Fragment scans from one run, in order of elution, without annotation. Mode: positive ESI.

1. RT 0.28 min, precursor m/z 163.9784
Large [over 10%]:
102.0561	142.0487	145.0985	163.9787
Small [up to 10%]:
100.0663	128.0695

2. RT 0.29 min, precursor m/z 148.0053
Large [over 10%]:
84.0446	102.0575	130.0479	148.0054
Small [up to 10%]:
84.0717	130.0836	131.0505

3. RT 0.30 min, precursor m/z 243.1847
Large [over 10%]:
104.1070	112.0509
Small [up to 10%]:
115.0340	118.0890	132.0660	133.0468	203.0542	240.1740

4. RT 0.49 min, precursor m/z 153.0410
Large [over 10%]:
153.0423
Small [up to 10%]:
82.0081	110.0385	128.9598	128.9839	135.0299	147.9914

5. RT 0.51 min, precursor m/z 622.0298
Large [over 10%]:
247.9339	540.0035	622.0275
Small [up to 10%]:
183.9599	223.9346	265.9504	269.9388	288.9435	353.9615	413.9811	475.9981	478.0001	496.0121	558.0217

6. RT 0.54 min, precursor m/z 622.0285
Large [over 10%]:
540.0062	622.0283
Small [up to 10%]:
152.0579	232.9194	274.9344	285.9511	289.9450	290.9303	393.9790	398.1100	452.4413	475.9887	477.9903	620.1139

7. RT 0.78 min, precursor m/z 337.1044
Large [over 10%]:
89.0585	112.0474	113.0509	131.9274	137.0438	139.9483	149.9446	163.0356	269.9800	273.9559	277.2214	290.0985	331.2192	337.1041

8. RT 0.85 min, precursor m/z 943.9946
Large [over 10%]:
112.0498	346.8962	355.8416	644.9010	675.8824	680.4805	724.8913	763.8106	808.8021	943.9921
Small [up to 10%]:
664.2565	830.3715	888.8664	922.0300

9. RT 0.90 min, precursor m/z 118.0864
Large [over 10%]:
116.7482	118.0863

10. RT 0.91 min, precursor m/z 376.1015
Large [over 10%]:
136.0603	231.9331	256.0761	376.1027
Small [up to 10%]:
97.0322	125.0701	152.0599	250.0345	250.0898	266.9710	294.0847	310.9886	330.9567	334.0396

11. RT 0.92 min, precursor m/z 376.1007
Large [over 10%]:
117.0542	132.0640	136.0595	178.0739	335.1771	351.1923	352.0625	361.3246	376.0983
Small [up to 10%]:
97.0233	223.0811	271.0053	286.9980	305.9984

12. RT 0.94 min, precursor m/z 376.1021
Large [over 10%]:
136.0620
Small [up to 10%]:
149.0406	152.0528	153.0523	198.0222	208.8889	278.8990	301.9838	316.8994	323.9496	328.9275	334.1526	335.1739	354.7037

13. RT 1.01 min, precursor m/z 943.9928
Large [over 10%]:
349.9502	652.5556	743.8080	944.0007
Small [up to 10%]:
276.0110	371.9482	488.1750	552.8503	641.3698	659.4570	745.2400	766.3321	820.2736	932.6113

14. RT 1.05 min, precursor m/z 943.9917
Large [over 10%]:
173.0520	399.4351	444.0921	450.0176	495.5572	559.0999	648.3823	682.9203	779.1635	801.3752	870.9409	921.3591	943.9952
Small [up to 10%]:
812.0466

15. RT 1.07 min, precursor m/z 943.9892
Large [over 10%]:
264.9855	309.9434	433.9434	758.3279	773.5220	802.6499	839.6057	922.0070	943.9901
Small [up to 10%]:
115.0379	385.9516	493.9344	500.8137	852.9374

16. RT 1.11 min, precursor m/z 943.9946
Large [over 10%]:
444.9730	447.9896	452.7405	493.3721	516.4306	524.8092	640.8138	670.9283	679.9686	823.9111	897.2744	922.9918	924.8446	943.9946

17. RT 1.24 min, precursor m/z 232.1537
Large [over 10%]:
85.0288	146.0402	198.9739	208.9810	232.1559
Small [up to 10%]:
129.9743	130.0663	131.9763	188.9906	207.9244	209.9783	220.0974

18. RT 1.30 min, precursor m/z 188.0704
Large [over 10%]:
86.9424	115.0556	117.0555	119.0727	143.0733	146.0612	164.9427	170.0652	181.9486	184.1254	188.0724
Small [up to 10%]:
90.9472	144.0823	145.9559

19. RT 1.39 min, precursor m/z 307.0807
Large [over 10%]:
135.0308	136.0613	152.0568	153.0591
Small [up to 10%]:
94.0408	97.0157	97.0311	98.9851	151.0934	153.0382	217.1316	250.0933	290.8821	307.0786

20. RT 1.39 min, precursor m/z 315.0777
Large [over 10%]:
97.0284	152.0569	153.0532
Small [up to 10%]:
135.0330	136.0087	146.0312	149.0563	150.8521	151.0775	152.0278	154.0606	268.0358	268.0656	269.0018

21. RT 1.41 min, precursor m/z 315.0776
Large [over 10%]:
97.0270	135.0284	152.0572
Small [up to 10%]:
107.0784	110.0361	136.0419	136.0596	149.0597	153.0564	172.9541	181.0559	214.1113	257.0036	309.0452

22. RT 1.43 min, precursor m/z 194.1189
Large [over 10%]:
135.0437	194.1170
Small [up to 10%]:
136.0477	144.9531	146.9394	146.9959	150.0446	164.9795	169.9743	176.0315

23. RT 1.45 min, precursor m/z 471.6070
Large [over 10%]:
97.0274	136.0624	137.0629	152.0568	268.1064	348.0753
Small [up to 10%]:
97.1007	112.0492	153.0587	330.0604	396.0793	444.0943	462.0992	468.9221

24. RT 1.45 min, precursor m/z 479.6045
Large [over 10%]:
97.0276	136.0610	152.0569
Small [up to 10%]:
112.0531	135.0317	137.0635	153.0457	154.0558	182.9650	248.0826	330.0554	348.0653	376.0404	404.0710

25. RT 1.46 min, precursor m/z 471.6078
Large [over 10%]:
97.0279	136.0615	152.0564
Small [up to 10%]:
135.0296	137.0612	153.0576	176.9924	250.0929	268.1006	330.0629	348.0747	396.0857	444.0992	462.1008

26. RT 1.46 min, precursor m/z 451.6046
Large [over 10%]:
112.0515	136.0630	152.0560
Small [up to 10%]:
97.0270	113.0352	137.0656	149.0715	325.1057	327.0400	443.2471	444.9811	448.9364	449.6805	449.7090

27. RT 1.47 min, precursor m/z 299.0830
Large [over 10%]:
129.0552	136.0604	137.0590	205.1061	268.1072
Small [up to 10%]:
112.0544	147.0418	157.0641	169.0935	212.9358	233.0317	250.0899	265.1055	297.1423

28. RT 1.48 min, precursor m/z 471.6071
Large [over 10%]:
135.0296	136.0285	136.0613	152.0569	153.0572	348.0747	462.1061
Small [up to 10%]:
147.0067	269.1157	309.0351	330.0210	330.0599	347.0020	396.0873

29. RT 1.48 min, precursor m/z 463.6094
Large [over 10%]:
136.0620	152.0555	330.0557
Small [up to 10%]:
119.0376	137.0688	205.0960	235.0018	268.1014	292.0059	314.1403	331.0617	355.6898	396.0954	428.0757

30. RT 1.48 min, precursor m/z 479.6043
Large [over 10%]:
136.0630	152.0566	348.0762
Small [up to 10%]:
140.0675	144.9690	148.9977	326.9708	330.0605	341.0511	362.0834	364.2260	404.0887	465.9882	477.1550

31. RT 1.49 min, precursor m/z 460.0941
Large [over 10%]:
136.0612	152.0563	180.0891	268.1014	330.0529	397.0742
Small [up to 10%]:
215.1405	270.0762	299.1021	313.1408	397.6637	400.4387	428.1004	458.1870

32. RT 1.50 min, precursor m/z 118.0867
Large [over 10%]:
117.0558	118.0635	118.0873

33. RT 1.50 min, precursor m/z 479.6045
Large [over 10%]:
136.0611	143.0802	152.0149	152.0574	216.8967	234.0056	384.9424	395.1124	403.0866	404.0744	413.0505	414.5042
Small [up to 10%]:
205.1022	434.4221

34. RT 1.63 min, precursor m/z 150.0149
Large [over 10%]:
99.0044	117.0162	128.0210	132.0059	133.0329	150.0146
Small [up to 10%]:
122.0199	147.0028

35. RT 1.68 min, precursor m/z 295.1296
Large [over 10%]:
120.0798	130.0433	131.0502	136.0641	164.9903	166.0881	174.0521	176.0510	191.0888	235.0177	295.1307
Small [up to 10%]:
167.0912	237.1300	290.8368

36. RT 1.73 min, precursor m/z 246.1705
Large [over 10%]:
85.0281	187.0980	246.1682
Small [up to 10%]:
138.9596	156.9808	164.9162	169.0222	174.0421	177.9676	187.0690	188.9230	200.9218	201.0926

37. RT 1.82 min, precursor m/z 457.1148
Large [over 10%]:
117.0533	161.0996	243.0878	256.0005	341.1235	359.1324	395.3823	409.2048	428.2510	435.0202	439.0740	439.1072	455.2698	457.1121

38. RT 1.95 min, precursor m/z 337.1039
Large [over 10%]:
176.0397	288.1048	328.0797	337.1029
Small [up to 10%]:
126.9714	139.1075	170.0298	190.0369	223.0634	239.7913	255.0604	257.0108	290.2876	306.0732

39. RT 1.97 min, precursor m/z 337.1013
Large [over 10%]:
160.0809	180.0123	195.0276	236.0552	251.0522	254.9975	263.0034	289.0799	302.8877	320.1935	337.0968
Small [up to 10%]:
161.0475	281.9882	328.0830

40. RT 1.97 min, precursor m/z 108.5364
Large [over 10%]:
89.9336	96.0103	97.5121	98.5121
Small [up to 10%]:
87.0017	88.3181	98.5999	98.6328	98.6747

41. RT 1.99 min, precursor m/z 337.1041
Large [over 10%]:
176.1117	197.1173	208.0598	217.0502	226.0574	235.0653	237.0675	239.0586	246.9208	260.0526	264.0892	280.0289	321.1523	332.2167

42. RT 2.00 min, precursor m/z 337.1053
Large [over 10%]:
270.9227	337.1050
Small [up to 10%]:
84.0499	167.0271	204.9601	211.9734	217.9848	228.9859	238.9010	240.0562	268.8361	289.0190	325.1269	331.2160

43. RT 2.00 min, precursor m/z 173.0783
Large [over 10%]:
130.0873	149.9353	150.0155	173.0818
Small [up to 10%]:
115.9558	120.9511	127.9896	128.0881	131.9323	133.9219	137.0586	148.9438	148.9715	154.0869

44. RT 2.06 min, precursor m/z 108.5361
Large [over 10%]:
87.0050	96.0124	98.5112
Small [up to 10%]:
88.5076	97.5141	98.4820	104.0130

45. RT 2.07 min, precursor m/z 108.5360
Large [over 10%]:
90.9022	96.0103	97.0123	99.0166	102.9693
Small [up to 10%]:
100.9665

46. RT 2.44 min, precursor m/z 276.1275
Large [over 10%]:
132.0112	135.1187	172.1314	187.9803	204.0958	212.1081	224.9671	253.0141	276.1261
Small [up to 10%]:
86.0078	110.0612	135.0769	213.0953	231.2361

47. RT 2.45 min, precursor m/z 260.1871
Large [over 10%]:
85.0264	213.0852	223.0445	260.1879
Small [up to 10%]:
99.0770	144.1012	166.9771	167.0260	169.0870	184.9962	186.9281	202.1095	237.0264	255.0658

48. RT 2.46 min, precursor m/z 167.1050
Large [over 10%]:
84.9602	125.9879	143.9970	162.0055	167.1044
Small [up to 10%]:
102.9688	105.0339	125.9721	138.9600	145.9994	149.0120	164.0014

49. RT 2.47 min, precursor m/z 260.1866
Large [over 10%]:
85.0273	201.1161	260.1870
Small [up to 10%]:
99.0820	144.1059	167.0299	184.9927	193.0030	201.0458	203.0025	213.1221	214.1179	231.0101	242.0149

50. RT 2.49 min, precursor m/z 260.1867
Large [over 10%]:
85.0297	260.1833
Small [up to 10%]:
130.9426	172.1001	174.9879	177.0457	180.0101	186.9361	190.9285	201.1114	211.1392	219.0435	237.0326

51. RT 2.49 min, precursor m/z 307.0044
Large [over 10%]:
86.0968	107.0498	150.1298	189.0782	215.1017	220.0849	224.9867	239.1104	240.0572	266.1590	272.7451	285.0301	295.9637	305.1545

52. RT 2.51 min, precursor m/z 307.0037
Large [over 10%]:
86.0933	93.0550	131.0010	210.9629	263.1134	272.8813	283.0031	307.0056
Small [up to 10%]:
132.0746	164.9869	214.9900	220.7666	279.1110	279.8022

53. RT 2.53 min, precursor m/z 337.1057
Large [over 10%]:
86.0966	127.0439	163.0050	245.0721	249.0311	278.0041	296.0054	337.1029
Small [up to 10%]:
128.9824	192.9899	201.1210	250.9418	282.8417	299.0435

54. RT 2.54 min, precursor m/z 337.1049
Large [over 10%]:
337.1014
Small [up to 10%]:
138.0517	151.0093	162.8635	173.1226	185.0323	194.0471	204.1216	205.0141	205.1242	208.1015	249.0159	280.9412	312.9216

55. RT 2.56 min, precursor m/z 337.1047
Large [over 10%]:
204.1239	337.1042
Small [up to 10%]:
128.9682	131.0030	150.9699	186.1302	226.9923	249.0112	251.0246	268.9876	283.0498	284.0710	291.1014	321.9915

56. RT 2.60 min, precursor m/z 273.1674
Large [over 10%]:
195.9627	211.9926	236.0082	273.1687
Small [up to 10%]:
114.0568	129.1559	138.9213	149.0140	165.0052	183.0168	189.9490	252.0160	267.0319

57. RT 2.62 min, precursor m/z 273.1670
Large [over 10%]:
99.9866	112.9904	131.9867	136.9506	149.0084	177.0225	244.9949	256.1660	273.1674
Small [up to 10%]:
116.9794	161.9613	173.9604	207.9892	232.0808

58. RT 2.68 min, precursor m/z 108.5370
Large [over 10%]:
86.0048	87.0044	96.0084	99.0143	105.0309

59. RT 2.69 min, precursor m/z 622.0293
Large [over 10%]:
540.0047	622.0310
Small [up to 10%]:
129.1007	196.0828	215.1392	245.9244	247.9306	267.9432	269.9418	289.9448	309.9481	558.0156	618.9313	619.3004

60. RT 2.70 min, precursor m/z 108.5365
Large [over 10%]:
81.0358	87.0049	99.0123	99.9480

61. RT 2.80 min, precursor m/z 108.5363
Large [over 10%]:
86.0095	87.0044	96.0089	99.0148

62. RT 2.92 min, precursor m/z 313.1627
Large [over 10%]:
149.0586	268.9722	313.1632
Small [up to 10%]:
127.1500	151.0072	163.0301	201.0040	215.0184	256.9730	257.0104	264.9868	283.1194	286.0881	311.2657

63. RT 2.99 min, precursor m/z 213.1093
Large [over 10%]:
77.0398	84.9604	120.9797	125.9884	132.9726	143.9963	162.0069	213.1074
Small [up to 10%]:
163.7952	166.9908	172.9398	185.0190	190.0144	190.9724

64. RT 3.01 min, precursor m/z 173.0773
Large [over 10%]:
99.0008	108.9120	141.0429	150.0145	162.0130	165.0098
Small [up to 10%]:
125.9840	140.0299	148.9767	149.9422	151.9893

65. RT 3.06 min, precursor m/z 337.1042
Large [over 10%]:
139.0993	161.9851	193.9925	208.0805	219.0942	224.9715	243.9407	250.8729	268.0243	275.9967	279.1090	313.2151	317.1196	319.1975

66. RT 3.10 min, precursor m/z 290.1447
Large [over 10%]:
141.0731	154.1263	155.1240	179.0255	183.9734	186.1509	193.0021	206.0878	212.1117	230.1252	239.0020	241.0038	241.0922	259.9617

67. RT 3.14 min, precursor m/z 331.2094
Large [over 10%]:
133.1030	331.2093
Small [up to 10%]:
149.0613	150.9598	173.0811	182.9980	214.9272	216.9394	236.0014	243.1156	245.2218	255.9827	262.9999	311.1831

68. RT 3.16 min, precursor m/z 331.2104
Large [over 10%]:
149.0601	329.1964	331.2113
Small [up to 10%]:
84.9621	157.9531	182.9246	208.9684	248.0107	255.0643	256.0029	257.0063	262.9216	292.8819	309.0184

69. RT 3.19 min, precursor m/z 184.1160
Large [over 10%]:
75.0251	98.9722	113.9621	141.9438	141.9597	152.9382	157.0083	159.9682	161.0986	162.0545	163.1193	166.0094	177.9766	179.1098

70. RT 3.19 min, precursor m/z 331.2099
Large [over 10%]:
329.1971	331.2095
Small [up to 10%]:
127.1154	134.1066	137.1017	149.0620	193.9926	219.9905	256.9630	263.0588	283.1564	289.0620	289.3573	302.0258

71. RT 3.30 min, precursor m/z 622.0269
Large [over 10%]:
311.0792	413.9819	622.0251
Small [up to 10%]:
185.9485	312.0852	373.9713	393.9722	435.9446	455.9958	498.3754	514.0814	540.0122	578.8240	600.4736

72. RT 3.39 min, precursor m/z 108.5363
Large [over 10%]:
78.0035	87.0026	88.0063	96.0085

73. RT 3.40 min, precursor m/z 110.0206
Large [over 10%]:
76.9997	86.0060	87.0040	89.0886	93.0199	96.0113	98.0158	99.0134	100.9433	106.0153	110.0238

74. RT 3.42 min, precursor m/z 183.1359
Large [over 10%]:
97.9685	113.9637	141.9600	159.9700	183.1349
Small [up to 10%]:
93.0211	102.9873	106.8924	123.0592	132.0195	145.9745	159.9471	160.9736	177.9823

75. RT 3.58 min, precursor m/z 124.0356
Large [over 10%]:
80.0494	83.0611	97.9702	99.9296	110.9175	113.9578	124.0370

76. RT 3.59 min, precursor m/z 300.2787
Large [over 10%]:
130.9982	140.1444	206.0038	209.9813	231.0170	237.0391	239.2366	244.2102	255.0508	257.0063	275.1965	276.0099	281.1889	300.2773

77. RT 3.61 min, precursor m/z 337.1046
Large [over 10%]:
198.9686	337.1066
Small [up to 10%]:
165.0086	193.0017	194.0005	206.9698	231.8755	236.9475	258.9433	276.9291	279.0471	284.9991	294.9730	335.2214

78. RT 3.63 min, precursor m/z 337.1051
Large [over 10%]:
201.9830	215.9369	289.9788	337.1093
Small [up to 10%]:
144.9604	158.1124	180.8398	226.9097	274.2446	278.1268	295.0532	313.1988	330.8367	331.1046

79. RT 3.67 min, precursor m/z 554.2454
Large [over 10%]:
536.2394	537.2379	554.2468
Small [up to 10%]:
197.1328	427.2478	444.9962	463.0320	476.5441	500.2128	501.2106	518.2173	539.2378	545.2336	548.0826

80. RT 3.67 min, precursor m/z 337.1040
Large [over 10%]:
126.0172	261.1074	319.1728	335.1998	337.1074
Small [up to 10%]:
116.0187	155.0796	199.9900	276.1116	307.2177	319.2486	321.2951	333.1483

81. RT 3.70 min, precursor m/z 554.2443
Large [over 10%]:
129.1021	205.0354	264.0199	367.6920	372.8656	375.0247	410.1607	492.8894	519.5169	537.2421	540.0123	549.6107	552.2294	554.2457

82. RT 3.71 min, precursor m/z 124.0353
Large [over 10%]:
77.0374	80.0488	84.0579	124.0389

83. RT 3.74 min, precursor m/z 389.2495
Large [over 10%]:
389.2482
Small [up to 10%]:
104.0677	231.0651	239.9990	250.8910	264.0314	264.8702	286.0499	314.1034	329.9294	359.1098	363.1689	387.0510	387.2870

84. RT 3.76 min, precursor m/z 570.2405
Large [over 10%]:
163.9702	552.2285	554.2788	570.2426
Small [up to 10%]:
339.2264	509.1707	512.5046	525.2479	526.5114	527.0176	534.2154	537.9120	553.2372	554.2217

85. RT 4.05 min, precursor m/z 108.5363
Large [over 10%]:
87.0051	96.0080	100.0725	104.9998

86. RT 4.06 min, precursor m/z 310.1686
Large [over 10%]:
138.0012	138.0220	198.0405	310.1651
Small [up to 10%]:
140.0181	218.9623	221.0992	237.0331	243.0645	255.0343	260.9548	271.0279	285.0189	302.9447

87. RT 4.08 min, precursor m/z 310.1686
Large [over 10%]:
138.0230	198.0416	261.0345	271.1166	295.0973	310.1693
Small [up to 10%]:
128.9870	138.0013	156.0766	250.0388	265.0125	268.9826	286.0965	301.0351

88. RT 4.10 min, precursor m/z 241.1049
Large [over 10%]:
177.0109	197.1913	200.0038	200.1980	241.1046
Small [up to 10%]:
96.0904	161.1322	181.0516	189.1408	194.0036	223.1647	224.9810	225.1480	239.0429

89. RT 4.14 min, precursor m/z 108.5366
Large [over 10%]:
78.0013	87.0030	96.0093	99.0138

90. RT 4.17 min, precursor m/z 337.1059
Large [over 10%]:
105.0692	133.1051	144.0729	176.1096	191.0604	214.8467	238.8641	238.9916	254.0388	262.9998	265.9567	289.2638	306.1346	318.1047

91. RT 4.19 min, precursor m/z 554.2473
Large [over 10%]:
500.2183	518.2207	536.2339	554.2462
Small [up to 10%]:
222.9831	266.0332	484.2467	501.2213	502.2153	519.2231	536.1846	537.2389	538.2390	538.2827

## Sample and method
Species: Mus musculus
Mass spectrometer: maXis
Material: fetal intestine
Treatment: Streptococcus with saline
Data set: CalTech murine model autism study
